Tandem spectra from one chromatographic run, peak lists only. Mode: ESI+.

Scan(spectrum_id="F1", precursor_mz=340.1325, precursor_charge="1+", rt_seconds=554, MZ=[299.1100, 169.1335, 300.1135, 100.0757, 170.1372, 322.2497, 271.0793, 211.0580, 340.1308, 317.1187], rel_int=[100.00, 22.40, 7.09, 4.63, 2.98, 2.23, 1.40, 1.19, 1.17, 1.05])

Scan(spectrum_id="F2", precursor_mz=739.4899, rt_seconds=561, MZ=[739.4898, 554.3124, 539.3747, 621.3803, 723.3854, 636.3154, 593.3851, 425.1968, 455.2206, 443.2089, 522.3497, 525.2983, 440.1350, 639.3890, 722.4615, 472.2244, 393.2202, 654.3269, 721.4811, 89.0598, 457.2864, 437.2086, 439.2268, 540.2352, 608.3242, 540.3760, 257.0586, 647.2823, 113.8657, 508.2721, 438.0575, 323.1163, 622.3882, 511.5665, 475.0609, 89.9679], rel_int=[100.00, 11.32, 10.23, 6.56, 6.04, 4.93, 4.62, 4.26, 4.14, 2.35, 2.30, 2.13, 2.00, 1.30, 1.22, 1.14, 1.11, 1.09, 1.03, 0.93, 0.93, 0.92, 0.84, 0.82, 0.81, 0.78, 0.78, 0.73, 0.73, 0.70, 0.66, 0.65, 0.65, 0.65, 0.62, 0.61])

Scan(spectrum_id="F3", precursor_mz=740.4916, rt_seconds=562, MZ=[740.4917, 554.3123, 723.3854, 539.3747, 636.3179, 540.3791, 621.3787, 425.1972, 622.3838, 455.2186, 472.2235, 440.1353, 555.3138, 594.3883, 593.3846, 522.3478, 722.4722, 443.2076, 637.3178, 724.3861, 525.2955, 439.2245, 84.0806, 608.3228, 722.3991, 723.4612, 457.2855, 437.2102, 537.2836, 523.3513, 654.3298, 426.2011, 540.2350, 393.2187, 441.1421, 89.0596], rel_int=[100.00, 21.63, 12.48, 10.77, 9.41, 6.41, 5.88, 5.67, 5.36, 5.26, 4.49, 4.18, 3.42, 3.28, 3.24, 2.94, 2.76, 2.52, 2.33, 2.32, 2.28, 2.27, 2.19, 2.11, 1.79, 1.52, 1.34, 1.31, 1.30, 1.26, 1.24, 1.14, 1.13, 1.00, 0.95, 0.86])

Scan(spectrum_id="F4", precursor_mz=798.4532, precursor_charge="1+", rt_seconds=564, MZ=[798.4547, 614.2709, 315.0626, 89.9695, 113.8674, 459.4713, 680.3386, 519.8325, 106.0792, 612.1012, 72.8757, 125.9777, 78.9258, 227.8529, 100.9767, 153.8141], rel_int=[100.00, 10.38, 7.46, 6.48, 6.25, 5.44, 5.40, 5.05, 4.62, 4.61, 4.42, 4.31, 4.22, 4.21, 4.04, 3.96])

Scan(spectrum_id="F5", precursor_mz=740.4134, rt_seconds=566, MZ=[539.3746, 621.3796, 540.3785, 425.1971, 622.3824, 740.4160, 593.3853, 522.3458, 525.2966, 443.2081, 594.3876, 722.4657, 723.4675, 426.2019, 457.2878, 523.3510, 554.3134, 723.3846, 636.3179, 84.0808, 721.4772, 185.0004, 184.9919, 704.4592, 526.2989, 508.2714, 639.3842, 705.4586, 89.0596, 72.8764, 622.4377], rel_int=[100.00, 65.23, 51.57, 47.67, 42.29, 36.29, 33.69, 32.84, 24.96, 22.60, 19.27, 18.87, 16.49, 15.72, 13.57, 13.36, 11.41, 9.95, 9.82, 9.70, 5.95, 5.68, 4.95, 4.79, 4.70, 4.58, 4.58, 4.56, 4.36, 4.27, 4.26])

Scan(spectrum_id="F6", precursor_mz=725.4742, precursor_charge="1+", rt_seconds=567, MZ=[725.4742, 708.4482, 539.3745, 621.3806, 593.3854, 709.4493, 622.3837, 639.3908, 429.1915, 522.3500, 654.4031, 113.8665, 411.1838, 605.8853, 511.2833, 89.9688, 525.3583, 463.1398, 457.2883, 89.9664, 683.9036, 219.1807, 432.7102, 310.1327, 308.1611, 376.9990, 121.1054, 141.9501, 89.0596, 81.9546, 71.0713], rel_int=[100.00, 16.76, 11.44, 6.66, 3.76, 3.57, 3.06, 1.84, 1.82, 1.70, 1.54, 1.53, 1.26, 1.14, 1.11, 1.07, 1.06, 1.04, 1.02, 1.01, 0.96, 0.94, 0.94, 0.91, 0.89, 0.89, 0.86, 0.80, 0.79, 0.72, 0.66])

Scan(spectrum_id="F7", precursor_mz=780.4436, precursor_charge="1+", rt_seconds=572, MZ=[780.4432, 580.3289, 662.3348, 454.1511, 481.2373, 563.2990, 419.2367, 455.1552, 372.1446, 89.0596, 337.1316, 355.1432, 255.0423, 463.2261, 680.3474, 498.2390, 634.3342, 584.8198, 312.0758, 109.9431, 312.2796, 89.9691, 199.8783, 113.8691], rel_int=[100.00, 24.01, 14.81, 10.79, 4.00, 3.69, 3.59, 3.46, 3.27, 3.22, 3.02, 2.93, 2.75, 2.62, 2.31, 2.10, 2.09, 1.93, 1.90, 1.89, 1.82, 1.70, 1.65, 1.65])

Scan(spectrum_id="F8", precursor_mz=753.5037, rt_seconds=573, MZ=[753.5052, 568.3278, 737.4015, 650.3328, 469.2368, 553.3901, 635.3955, 486.2400, 440.1358, 736.4153, 668.3438, 551.3021, 425.1984, 540.2369, 622.3372, 736.4818, 554.3127, 536.3654, 257.0587, 637.3862, 451.2253, 453.2404, 607.4016, 407.2377, 441.1465, 237.0317, 113.8707, 437.2695, 165.1024, 239.0713, 602.9975, 70.0651, 667.3569, 454.2119, 358.1284, 735.4103], rel_int=[100.00, 30.47, 17.86, 14.34, 9.48, 5.73, 5.49, 4.64, 4.58, 4.46, 3.92, 3.46, 3.36, 3.24, 2.04, 1.80, 1.74, 1.66, 1.64, 1.54, 1.48, 1.46, 1.41, 1.35, 1.33, 1.25, 1.20, 1.19, 1.15, 1.11, 1.11, 1.10, 1.10, 1.09, 1.08, 1.07])

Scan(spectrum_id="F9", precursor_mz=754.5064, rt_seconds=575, MZ=[754.5070, 568.3277, 737.4012, 650.3328, 469.2360, 553.3901, 486.2397, 440.1356, 738.4069, 425.1967, 569.3328, 651.3365, 407.2356, 451.2254, 540.2355, 736.4166, 668.3445, 635.3954, 554.3926, 554.3105, 551.3026, 608.4030, 468.2282, 453.2409, 636.3981, 441.1438, 622.3365, 667.3582, 439.1876, 437.2701, 470.2415, 607.4008, 637.3895, 323.1157, 525.2971, 358.1297], rel_int=[100.00, 56.96, 32.40, 25.21, 15.65, 10.20, 9.06, 8.76, 8.71, 8.65, 8.08, 7.46, 6.64, 6.59, 6.09, 5.75, 5.73, 5.54, 5.40, 5.21, 5.04, 4.43, 4.39, 4.37, 4.33, 4.04, 3.68, 2.39, 2.31, 2.29, 2.22, 2.20, 2.11, 2.08, 2.05, 2.00])

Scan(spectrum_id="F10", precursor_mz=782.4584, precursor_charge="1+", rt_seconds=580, MZ=[782.4587, 582.3431, 664.3487, 454.1530, 483.2524, 500.2546, 682.3590, 355.1429, 554.2493, 565.3156, 465.2417, 383.2330, 764.4506, 765.4307, 455.4633, 467.2584, 255.0421, 89.9682, 257.0596, 421.2506, 335.7399, 337.1318, 84.0807, 426.9460, 184.0726, 254.0281, 179.1919, 473.9022, 455.1576, 78.0528, 82.8810, 150.9184, 188.8880, 89.9654, 139.9201, 54.9622], rel_int=[100.00, 21.66, 10.03, 6.95, 6.77, 2.36, 2.28, 2.18, 1.98, 1.96, 1.65, 1.56, 1.55, 1.50, 1.49, 1.44, 1.41, 1.40, 1.37, 1.37, 1.37, 1.30, 1.28, 1.27, 1.25, 1.24, 1.24, 1.17, 1.14, 1.13, 1.09, 1.08, 1.06, 1.04, 1.02, 0.98])

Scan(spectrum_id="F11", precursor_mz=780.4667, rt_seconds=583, MZ=[780.4638, 580.3489, 662.3546, 452.1575, 481.2583, 763.4368, 353.1479, 634.3605, 594.3471, 335.1373, 552.2561, 581.3526, 453.1660, 253.0482, 680.3592, 455.4615, 663.4254, 370.1515, 563.3250, 498.2616, 762.4578, 421.2731, 165.1027, 532.4886, 463.2466, 570.1806, 113.8669, 636.1703, 533.3484, 89.9677, 325.3272, 381.2171, 120.8507, 323.0299, 394.3338, 236.1030], rel_int=[100.00, 21.53, 9.44, 6.82, 6.04, 4.52, 4.31, 2.19, 2.12, 2.06, 1.88, 1.88, 1.74, 1.70, 1.70, 1.60, 1.57, 1.57, 1.56, 1.54, 1.53, 1.47, 1.39, 1.37, 1.37, 1.34, 1.32, 1.25, 1.18, 1.17, 1.13, 1.13, 1.11, 1.10, 1.09, 1.08])

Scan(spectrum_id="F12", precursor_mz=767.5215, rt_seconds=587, MZ=[767.5212, 582.3431, 751.4172, 567.4060, 664.3486, 649.4105, 483.2520, 425.1972, 621.4174, 500.2545, 750.4963, 750.4318, 451.2841, 440.1365, 540.2355, 443.2094, 525.2973, 565.3162, 550.3779, 568.3281, 682.3624, 650.3342, 469.2374, 650.4779, 482.2434, 467.2834, 257.0586, 355.1415, 465.2426, 751.4878, 341.1295, 453.2416, 439.1862, 636.3536, 257.0810, 611.0006], rel_int=[100.00, 10.59, 9.66, 8.12, 6.16, 6.12, 3.32, 3.09, 2.92, 2.88, 2.48, 2.40, 2.27, 2.14, 2.05, 1.98, 1.89, 1.84, 1.79, 0.99, 0.98, 0.91, 0.90, 0.76, 0.76, 0.75, 0.74, 0.72, 0.71, 0.67, 0.65, 0.63, 0.62, 0.61, 0.55, 0.55])

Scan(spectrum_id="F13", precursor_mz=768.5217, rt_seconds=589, MZ=[768.5226, 582.3438, 751.4186, 664.3480, 567.4058, 483.2516, 568.3290, 649.4112, 425.1984, 650.3327, 568.4108, 583.3477, 500.2545, 650.4136, 565.3167, 440.1355, 752.4182, 540.2357, 525.2964, 750.4301, 454.1517, 84.0807, 469.2361, 355.1428, 465.2416, 426.2008, 550.3792, 443.2080, 682.3599, 421.2515, 622.4194, 651.4016, 328.1306, 467.2575, 621.4149, 358.1299], rel_int=[100.00, 23.25, 12.87, 9.58, 8.84, 7.01, 6.65, 5.80, 5.67, 5.47, 4.46, 4.12, 4.01, 3.78, 3.63, 3.47, 3.41, 3.32, 3.02, 2.95, 2.94, 2.84, 2.71, 2.66, 2.60, 2.58, 2.58, 2.51, 2.49, 2.40, 2.38, 2.33, 2.17, 1.47, 1.35, 1.31])

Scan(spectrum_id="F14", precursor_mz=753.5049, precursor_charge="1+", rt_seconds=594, MZ=[753.5056, 567.4071, 736.4802, 649.4123, 652.4330, 621.4172, 511.6108, 477.8924, 475.9344, 604.0311, 261.1794, 456.1413, 346.2631, 89.9705, 186.7882, 399.8944, 410.4041, 449.6815, 468.1179, 72.8757, 261.8122, 180.9683, 256.3047, 113.8692], rel_int=[100.00, 12.24, 10.05, 6.15, 2.35, 2.07, 1.68, 1.61, 1.49, 1.37, 1.37, 1.34, 1.30, 1.28, 1.28, 1.23, 1.23, 1.22, 1.22, 1.22, 1.20, 1.19, 1.16, 1.03])

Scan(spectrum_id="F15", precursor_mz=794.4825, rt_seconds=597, MZ=[794.4786, 594.3636, 676.3690, 452.1549, 495.2731, 512.2773, 552.2565, 694.3808, 777.4517, 595.3675, 353.1465, 433.2735, 479.2811, 577.3347, 455.4639, 477.2635, 417.1424, 776.4647, 237.0527, 435.2866, 533.6218, 453.1643, 393.2394, 376.0032, 338.1367, 466.7154, 370.1514, 157.1604, 84.0806, 133.9826, 157.9782, 89.9669, 199.1458, 77.1032, 97.0195], rel_int=[100.00, 17.37, 9.61, 6.91, 5.12, 4.49, 4.23, 3.58, 2.35, 2.32, 2.30, 1.94, 1.81, 1.76, 1.76, 1.61, 1.58, 1.57, 1.57, 1.30, 1.18, 1.18, 1.16, 1.15, 1.14, 1.14, 1.12, 1.07, 1.07, 1.04, 0.98, 0.97, 0.90, 0.87, 0.81])

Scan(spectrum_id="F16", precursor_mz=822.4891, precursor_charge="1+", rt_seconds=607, MZ=[822.4905, 454.1519, 622.3751, 704.3779, 355.1436, 89.9682, 113.8648, 523.2850, 528.1646, 272.7111, 262.2413, 778.2370, 812.9563, 461.2824, 658.1509, 673.1841, 710.7288, 463.2954, 310.9700, 89.0008, 299.3128, 67.9422, 180.0150, 58.9965], rel_int=[100.00, 14.79, 7.83, 7.29, 5.81, 4.66, 4.64, 4.51, 4.07, 4.01, 3.94, 3.94, 3.77, 3.71, 3.64, 3.45, 3.45, 3.41, 3.34, 3.29, 3.23, 3.13, 3.05, 2.95])

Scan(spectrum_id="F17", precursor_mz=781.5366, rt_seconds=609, MZ=[781.5369, 663.4262, 581.4217, 582.3433, 765.4335, 596.3599, 664.3486, 635.4315, 483.2532, 425.1976, 678.3671, 440.1400, 184.0734, 465.3009, 564.3939, 135.0605, 455.4884, 113.8666, 508.7920, 443.6619, 461.5597, 458.0851, 423.2794, 395.2307, 403.4182, 462.3468, 237.0539, 84.0654, 75.9334], rel_int=[100.00, 7.93, 7.80, 6.74, 6.15, 6.05, 5.56, 2.70, 2.58, 2.52, 2.33, 2.10, 1.93, 1.80, 1.63, 1.62, 1.55, 1.52, 1.43, 1.42, 1.40, 1.38, 1.35, 1.33, 1.28, 1.25, 1.18, 1.08, 1.02])

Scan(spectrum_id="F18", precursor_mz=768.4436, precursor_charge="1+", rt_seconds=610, MZ=[201.1233, 768.4429, 319.2339, 451.3539, 401.2395, 568.3270, 84.0807, 751.4182, 183.1128, 249.1540, 650.3339, 138.1244, 454.1536, 331.8600, 469.2339, 486.2400, 607.0410, 245.0583, 185.0825, 240.1030, 204.1782, 165.1023, 72.8754, 89.0597, 69.0953, 75.0136, 78.0307, 75.9299], rel_int=[100.00, 94.73, 64.01, 43.46, 40.53, 13.62, 10.91, 5.35, 4.75, 4.49, 4.15, 3.98, 3.85, 3.49, 3.44, 3.39, 3.34, 3.31, 3.27, 3.17, 3.02, 2.88, 2.81, 2.59, 2.56, 2.55, 2.53, 2.45])

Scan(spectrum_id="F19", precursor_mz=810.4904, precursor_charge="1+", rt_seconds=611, MZ=[810.4908, 610.3762, 692.3805, 454.1522, 511.2818, 554.2520, 455.4789, 449.2821, 793.4627, 493.2752, 355.1432, 89.9725, 132.1656, 381.0816, 186.8116, 634.5741, 222.1403, 105.1315, 237.8608, 213.2671, 148.8070, 210.9291, 75.8729], rel_int=[100.00, 15.08, 10.93, 7.65, 7.34, 3.93, 3.17, 2.88, 2.73, 2.43, 2.30, 2.26, 2.18, 2.11, 2.05, 1.99, 1.97, 1.97, 1.86, 1.86, 1.77, 1.58, 1.53])

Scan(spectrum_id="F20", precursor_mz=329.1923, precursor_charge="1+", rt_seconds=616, MZ=[329.1926, 223.1300, 193.1196, 221.1144, 191.1039, 253.1406, 84.0807, 177.0884, 285.1665, 315.1771, 224.1341, 102.0913, 194.1232, 210.0983, 119.1180, 269.1721, 222.1188, 192.1075, 180.0879, 297.1667, 70.0651, 267.1566, 86.0964, 179.1040], rel_int=[100.00, 49.98, 42.16, 25.54, 21.36, 6.00, 3.23, 2.82, 2.60, 2.31, 2.10, 1.59, 1.50, 1.26, 1.23, 1.21, 1.16, 0.95, 0.90, 0.75, 0.61, 0.60, 0.55, 0.53])

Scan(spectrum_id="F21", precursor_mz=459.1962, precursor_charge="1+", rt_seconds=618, MZ=[419.0874, 459.1965, 108.0444, 394.2943, 328.2837, 89.9674, 395.2980, 234.8279, 342.8388, 220.0665, 392.7966, 245.0773, 185.0802, 169.0435, 275.1914, 152.0777, 63.0222, 87.9766, 57.0361, 53.8998, 52.9668], rel_int=[100.00, 78.37, 44.70, 38.23, 17.98, 11.64, 10.11, 9.48, 9.09, 8.93, 8.92, 8.78, 8.65, 8.63, 8.31, 8.20, 7.98, 7.19, 6.27, 5.77, 5.52])

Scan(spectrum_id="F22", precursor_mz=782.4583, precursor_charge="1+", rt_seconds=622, MZ=[782.4596, 582.3428, 184.0736, 664.3510, 596.3600, 207.9986, 454.1528, 483.2520, 196.2429, 764.4482, 573.1528, 170.1476, 264.2439, 113.8680, 228.8479, 296.7122, 166.8679, 113.8644, 126.8285, 97.1247, 89.9687, 57.0417], rel_int=[100.00, 19.30, 14.33, 6.09, 5.73, 5.40, 4.78, 4.18, 3.23, 3.20, 3.12, 2.93, 2.89, 2.83, 2.82, 2.82, 2.64, 2.64, 2.56, 2.33, 2.24, 1.77])

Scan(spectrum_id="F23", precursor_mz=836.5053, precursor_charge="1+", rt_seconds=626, MZ=[836.5068, 636.3900, 463.1646, 809.7340, 542.3376, 736.4039, 454.1499, 328.7042, 650.2954, 218.8879, 160.9571, 269.9509, 304.7817, 154.0680, 104.9900, 130.0708, 151.0039, 113.8639, 67.0385], rel_int=[100.00, 19.54, 7.84, 7.40, 6.70, 6.52, 6.32, 6.13, 6.00, 5.57, 5.47, 5.35, 4.96, 4.75, 4.62, 4.59, 4.56, 4.47, 3.61])

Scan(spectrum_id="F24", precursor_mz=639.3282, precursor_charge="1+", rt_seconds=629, MZ=[337.1587, 325.1590, 293.1330, 338.1626, 115.0865, 639.3284, 326.1615, 201.1235, 294.1363, 313.2733], rel_int=[100.00, 64.70, 48.58, 5.87, 4.29, 4.29, 4.18, 3.16, 2.87, 2.21])

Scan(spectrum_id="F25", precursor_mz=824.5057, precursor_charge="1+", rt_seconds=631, MZ=[824.5068, 624.3889, 809.7918, 706.3942, 455.4897, 454.1516, 113.8707, 321.0522, 335.0355, 279.1706, 581.8527, 766.2376, 295.7070, 170.8430, 114.9650, 169.0673], rel_int=[100.00, 18.77, 6.29, 5.97, 5.81, 5.05, 5.04, 4.88, 4.86, 4.83, 4.71, 4.65, 4.38, 4.06, 3.91, 3.86])

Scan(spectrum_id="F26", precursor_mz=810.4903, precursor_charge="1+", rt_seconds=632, MZ=[810.4911, 610.3751, 692.3821, 454.1510, 793.4619, 611.3763, 355.1422, 431.5247, 511.2825, 637.1138, 495.7545, 469.5038, 383.8105, 290.2749, 89.9674, 188.9035, 202.8012, 198.2004, 82.0029, 95.9306, 90.8872], rel_int=[100.00, 18.85, 10.27, 9.94, 8.95, 4.43, 4.18, 2.93, 2.73, 2.73, 2.55, 2.49, 2.42, 2.36, 2.33, 2.26, 2.23, 2.01, 1.75, 1.67, 1.66])

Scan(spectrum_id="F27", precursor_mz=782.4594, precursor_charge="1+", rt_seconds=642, MZ=[782.4601, 184.0731, 201.1237, 582.3427, 207.9984, 455.4667, 322.7074, 611.7797, 323.9846, 765.4316, 360.9778, 618.5116, 664.3505, 255.0425, 286.9184, 89.9681, 55.0074, 153.2008, 193.1738, 101.0792, 113.8686, 87.8744, 59.0208], rel_int=[100.00, 34.67, 17.68, 16.76, 9.14, 6.35, 5.67, 5.30, 5.15, 4.92, 4.75, 4.56, 4.46, 4.27, 4.24, 4.03, 3.98, 3.96, 3.73, 3.55, 3.53, 3.40, 3.38])

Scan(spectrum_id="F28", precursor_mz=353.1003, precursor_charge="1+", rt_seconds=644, MZ=[335.0908, 353.1014, 336.0944, 325.1063], rel_int=[100.00, 15.45, 12.08, 2.49])

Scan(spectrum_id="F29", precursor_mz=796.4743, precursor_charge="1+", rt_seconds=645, MZ=[796.4752, 596.3586, 678.3655, 201.1232, 497.2659, 355.1422, 454.1518, 319.2331, 554.2510, 476.2072, 779.4445, 479.3847, 674.6590, 458.1040, 455.4779, 514.2708, 773.4658, 346.8024, 671.3455, 451.8084, 84.0808, 192.8484, 399.1670, 388.8761, 138.0723, 72.9404, 90.1083, 234.8287, 56.9068], rel_int=[100.00, 22.46, 12.43, 9.76, 6.29, 5.29, 4.98, 4.50, 4.29, 3.67, 3.60, 3.38, 3.36, 3.29, 3.25, 3.24, 3.15, 3.14, 3.01, 2.84, 2.70, 2.61, 2.42, 2.41, 2.38, 2.31, 2.28, 2.24, 1.81])

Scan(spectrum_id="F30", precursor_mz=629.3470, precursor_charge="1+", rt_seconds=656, MZ=[239.1250, 163.0726, 207.0988, 177.0883, 283.1512, 209.1146, 315.1774, 240.1295, 269.1355, 285.1667, 253.1408, 164.0760, 201.1233, 301.1613, 284.1548, 225.1095, 208.1024, 329.1931, 195.0988], rel_int=[100.00, 79.54, 48.46, 39.48, 34.18, 10.61, 7.35, 5.63, 4.94, 4.46, 3.84, 2.84, 1.81, 1.81, 1.70, 1.68, 1.62, 1.45, 1.38])

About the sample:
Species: Micromonospora chokoriensis
Acquired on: Q Exactive
Method: Q Exactive
Medium: A1 agar
Extract: Bligh and Dyer extraction, lower layer, methanol reconstituted
Project: Micromonospora DesFerrioxamines
Repository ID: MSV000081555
